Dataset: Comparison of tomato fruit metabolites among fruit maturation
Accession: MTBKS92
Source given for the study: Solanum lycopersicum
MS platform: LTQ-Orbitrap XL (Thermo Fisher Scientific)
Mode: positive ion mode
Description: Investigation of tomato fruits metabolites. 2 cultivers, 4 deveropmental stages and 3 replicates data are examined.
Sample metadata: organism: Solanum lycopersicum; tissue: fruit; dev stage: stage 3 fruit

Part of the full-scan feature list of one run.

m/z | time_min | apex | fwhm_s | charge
420.223 | 13.73 | 3.5e5 | 20 | 1
368.155 | 13.95 | 6.1e5 | 13 | 1
102.091 | 14.08 | 7.1e5 | 28 | -
492.186 | 14.08 | 4.8e5 | 11 | 1
127.039 | 14.08 | 4.6e5 | 13 | -
127.039 | 14.20 | 4.9e5 | 11 | -
422.202 | 14.39 | 1.1e6 | 13 | 1
102.091 | 14.42 | 7.8e5 | 18 | -
374.144 | 14.54 | 6.0e5 | 13 | 1
127.039 | 14.54 | 4.8e5 | 14 | -
145.050 | 14.57 | 5.4e5 | 27 | -
127.039 | 14.63 | 4.8e5 | 15 | -
145.050 | 14.93 | 5.5e5 | 23 | -
102.091 | 14.96 | 6.8e5 | 18 | -
102.091 | 15.12 | 7.1e5 | 21 | -
420.223 | 15.15 | 8.5e5 | 28 | 1
258.170 | 15.15 | 4.4e5 | 37 | 1
490.228 | 15.22 | 2.6e6 | 13 | 1
473.202 | 15.22 | 9.6e5 | 12 | 1
189.127 | 15.22 | 9.4e5 | 12 | 1
225.149 | 15.22 | 3.7e5 | 12 | 1
455.191 | 15.22 | 3.6e5 | 12 | 1
145.050 | 15.28 | 5.4e5 | 9 | -
430.255 | 15.28 | 4.4e5 | 11 | 1
378.176 | 15.31 | 6.3e5 | 11 | 1
361.149 | 15.31 | 6.2e5 | 11 | 1
291.097 | 15.46 | 2.5e6 | 15 | 1
145.050 | 15.46 | 5.1e5 | 12 | -
102.091 | 15.57 | 7.1e5 | 19 | -
473.202 | 15.59 | 5.1e5 | 10 | 1
102.091 | 15.69 | 6.4e5 | 7 | -
394.095 | 15.83 | 2.7e6 | 11 | 1
273.076 | 15.83 | 1.0e6 | 12 | 1
102.091 | 15.83 | 5.8e5 | 11 | -
145.050 | 15.86 | 5.1e5 | 21 | -
268.202 | 15.89 | 5.9e5 | 14 | 1
102.091 | 15.98 | 6.7e5 | 7 | -
858.266 | 16.01 | 5.9e5 | 11 | 1
145.050 | 16.04 | 5.2e5 | 27 | -
354.176 | 16.07 | 7.5e5 | 14 | 1
127.039 | 16.07 | 4.8e5 | 47 | -
102.091 | 16.16 | 6.4e5 | 38 | -
127.039 | 16.22 | 4.3e5 | 23 | -
230.102 | 16.31 | 5.2e5 | 123 | -
533.259 | 16.43 | 3.8e5 | 13 | 1
446.181 | 16.52 | 3.6e5 | 13 | 1
743.203 | 16.58 | 6.3e6 | 12 | 1
611.161 | 16.58 | 6.2e5 | 12 | 1
268.202 | 16.67 | 1.8e6 | 14 | 1
444.223 | 16.70 | 8.9e5 | 12 | 1
427.196 | 16.70 | 6.1e5 | 14 | 1
265.143 | 16.70 | 5.5e5 | 14 | 1
247.133 | 16.70 | 4.4e5 | 14 | 1
695.365 | 16.84 | 2.2e6 | 10 | 1
623.315 | 16.92 | 5.6e5 | 9 | 2
538.228 | 16.95 | 5.9e5 | 13 | 1
611.161 | 16.98 | 5.5e5 | 11 | 1
102.091 | 17.05 | 5.8e5 | 13 | -
446.181 | 17.14 | 1.3e6 | 11 | 1
284.128 | 17.14 | 6.8e5 | 11 | 1
102.091 | 17.23 | 5.2e5 | 9 | -
145.050 | 17.23 | 4.2e5 | 7 | -
462.176 | 17.29 | 3.6e5 | 11 | 1
400.244 | 17.32 | 7.9e5 | 13 | 1
102.091 | 17.32 | 5.5e5 | 9 | -
145.050 | 17.32 | 4.0e5 | 7 | -
436.218 | 17.38 | 1.4e6 | 13 | 1
580.159 | 17.41 | 1.1e6 | 13 | 1
476.191 | 17.53 | 4.9e5 | 11 | 1
145.050 | 17.58 | 3.9e5 | 22 | -
599.197 | 17.61 | 1.8e6 | 12 | 1
303.050 | 17.63 | 2.4e6 | 12 | 1
465.103 | 17.63 | 1.2e6 | 12 | 1
611.160 | 17.65 | 2.9e7 | 12 | 1
1221.315 | 17.65 | 6.4e5 | 12 | 1
102.091 | 17.68 | 6.2e5 | 23 | -
102.091 | 17.94 | 5.5e5 | 17 | -
436.218 | 17.94 | 4.4e5 | 13 | 1
727.208 | 17.97 | 2.6e6 | 11 | 1
476.191 | 18.03 | 1.6e6 | 13 | 1
314.139 | 18.03 | 5.2e5 | 13 | 1
312.123 | 18.06 | 6.5e5 | 13 | 1
725.346 | 18.19 | 5.6e5 | 12 | 2
102.091 | 18.23 | 5.9e5 | 21 | -
643.312 | 18.23 | 4.8e5 | 12 | 2
145.050 | 18.51 | 3.8e5 | 117 | -
1271.109 | 18.54 | 4.5e5 | 8 | 1
644.320 | 18.57 | 1.3e7 | 10 | 2
814.458 | 18.57 | 6.5e6 | 10 | 1
1270.606 | 18.57 | 1.9e6 | 10 | 1
295.102 | 18.57 | 1.8e6 | 10 | 1
457.155 | 18.57 | 1.6e6 | 10 | 1
652.405 | 18.57 | 1.3e6 | 10 | 1
325.113 | 18.57 | 7.5e5 | 10 | 1
725.347 | 18.57 | 5.6e5 | 10 | 2
554.780 | 18.57 | 4.2e5 | 10 | 2
976.511 | 18.57 | 3.8e5 | 10 | 1
102.091 | 18.62 | 5.6e5 | 26 | -
476.213 | 18.89 | 6.9e5 | 12 | 1
918.505 | 19.17 | 6.5e5 | 11 | 1
102.091 | 19.23 | 5.7e5 | 27 | -
595.165 | 19.44 | 9.5e6 | 11 | 1
287.055 | 19.44 | 8.1e5 | 11 | 1
538.228 | 19.44 | 3.5e5 | 11 | 1
449.108 | 19.47 | 4.9e5 | 11 | 1
534.291 | 19.58 | 6.5e5 | 11 | 2
594.400 | 19.58 | 6.5e5 | 11 | 1
725.346 | 19.61 | 3.5e5 | 11 | 2
814.458 | 19.67 | 1.8e6 | 11 | 1
295.102 | 19.67 | 5.2e5 | 13 | 1
457.155 | 19.67 | 4.5e5 | 13 | 1
652.405 | 19.67 | 3.5e5 | 11 | 1
644.320 | 19.70 | 3.0e6 | 11 | 2
102.091 | 19.70 | 5.6e5 | 18 | -
499.123 | 19.77 | 9.9e5 | 13 | 1
517.134 | 19.77 | 3.8e5 | 13 | 1
102.091 | 19.83 | 5.5e5 | 12 | -
841.350 | 19.96 | 1.2e6 | 12 | 1
725.346 | 20.29 | 6.1e6 | 12 | 2
976.511 | 20.29 | 2.7e6 | 12 | 1
1432.660 | 20.29 | 7.6e5 | 10 | 1
295.102 | 20.32 | 1.3e6 | 14 | 1
457.155 | 20.32 | 1.2e6 | 14 | 1
643.312 | 20.35 | 4.2e6 | 12 | 2
812.443 | 20.35 | 2.5e6 | 12 | 1
1268.591 | 20.35 | 7.4e5 | 12 | 1
650.390 | 20.35 | 5.6e5 | 12 | 1
592.384 | 20.42 | 3.8e5 | 12 | 1
533.283 | 20.45 | 3.6e5 | 12 | 2
659.325 | 20.51 | 2.2e6 | 10 | 2
918.506 | 20.58 | 9.7e5 | 9 | 1
653.325 | 20.64 | 3.2e6 | 8 | 2
900.495 | 20.64 | 5.4e5 | 10 | 1
832.469 | 20.66 | 1.4e6 | 8 | 1
102.091 | 20.66 | 6.3e5 | 70 | -
141.179 | 20.69 | 1.9e6 | 4 | -
662.262 | 20.69 | 5.3e5 | 24 | -
677.783 | 20.69 | 3.9e5 | 18 | 2
646.798 | 20.69 | 3.4e5 | 23 | 2
644.320 | 20.71 | 2.8e7 | 20 | 2
457.155 | 20.71 | 4.5e6 | 23 | 1
976.511 | 20.71 | 8.0e5 | 17 | -
865.713 | 20.71 | 3.6e5 | 17 | -
814.458 | 20.73 | 2.8e7 | 17 | 1
652.405 | 20.73 | 8.0e6 | 14 | 1
295.102 | 20.73 | 5.8e6 | 23 | 1
141.291 | 20.73 | 1.8e6 | 13 | -
554.780 | 20.73 | 1.4e6 | 18 | 1
635.807 | 20.73 | 1.1e6 | 18 | 2
847.407 | 20.73 | 6.6e5 | 13 | 3
554.288 | 20.73 | 4.6e5 | 8 | -
1279.120 | 20.73 | 4.6e5 | 14 | 2
490.353 | 20.73 | 4.4e5 | 8 | 1
141.346 | 20.73 | 3.8e5 | 13 | -
1270.606 | 20.76 | 3.3e7 | 13 | 1
1271.107 | 20.76 | 1.7e7 | 13 | 2
325.113 | 20.76 | 2.4e6 | 21 | -
1108.554 | 20.76 | 1.5e6 | 10 | 1
141.235 | 20.76 | 1.1e6 | 13 | -
563.294 | 20.76 | 1.0e6 | 10 | 2
634.395 | 20.76 | 9.2e5 | 8 | 1
163.060 | 20.76 | 8.5e5 | 21 | 1
619.208 | 20.76 | 4.8e5 | 21 | -
488.759 | 20.76 | 4.8e5 | 17 | 2
569.786 | 20.76 | 4.6e5 | 17 | 2
141.402 | 20.76 | 4.5e5 | 13 | -
473.754 | 20.76 | 4.5e5 | 15 | 2
657.789 | 20.76 | 4.2e5 | 23 | 1
1274.618 | 20.76 | 3.5e5 | 13 | 1
145.050 | 20.78 | 5.3e5 | 83 | -
977.515 | 20.78 | 4.4e5 | 17 | 1
555.282 | 20.85 | 7.5e5 | 20 | -
435.128 | 20.85 | 7.1e5 | 13 | 1
662.765 | 20.85 | 5.7e5 | 24 | 2
487.166 | 20.85 | 4.5e5 | 21 | -
916.490 | 20.85 | 4.2e5 | 13 | 1
436.856 | 20.85 | 3.7e5 | 24 | 3
865.379 | 20.85 | 3.7e5 | 17 | -
326.116 | 20.85 | 3.7e5 | 23 | -
852.868 | 20.85 | 3.6e5 | 8 | 2
869.065 | 20.85 | 3.6e5 | 17 | -
594.400 | 20.94 | 7.3e6 | 16 | 1
1050.548 | 20.94 | 2.9e6 | 13 | 1
432.347 | 20.94 | 1.2e6 | 16 | 1
902.384 | 20.94 | 1.2e6 | 10 | 2
534.291 | 20.97 | 3.9e6 | 16 | 2
517.134 | 20.97 | 3.8e6 | 10 | 1
499.123 | 20.97 | 1.4e6 | 10 | 1
570.283 | 21.15 | 6.6e5 | 10 | 2
651.310 | 21.15 | 5.9e5 | 10 | 2
457.207 | 21.15 | 3.6e5 | 12 | 1
828.438 | 21.18 | 4.5e5 | 10 | 1
629.315 | 21.18 | 4.4e5 | 10 | 2
102.168 | 21.45 | 6.3e5 | 5 | -
102.056 | 21.47 | 1.6e6 | 6 | -
102.056 | 21.54 | 3.0e6 | 7 | -
163.060 | 21.56 | 9.9e5 | 11 | 1
918.505 | 21.58 | 4.7e7 | 14 | 1
594.400 | 21.58 | 1.4e7 | 10 | 1
432.347 | 21.58 | 3.7e6 | 10 | 1
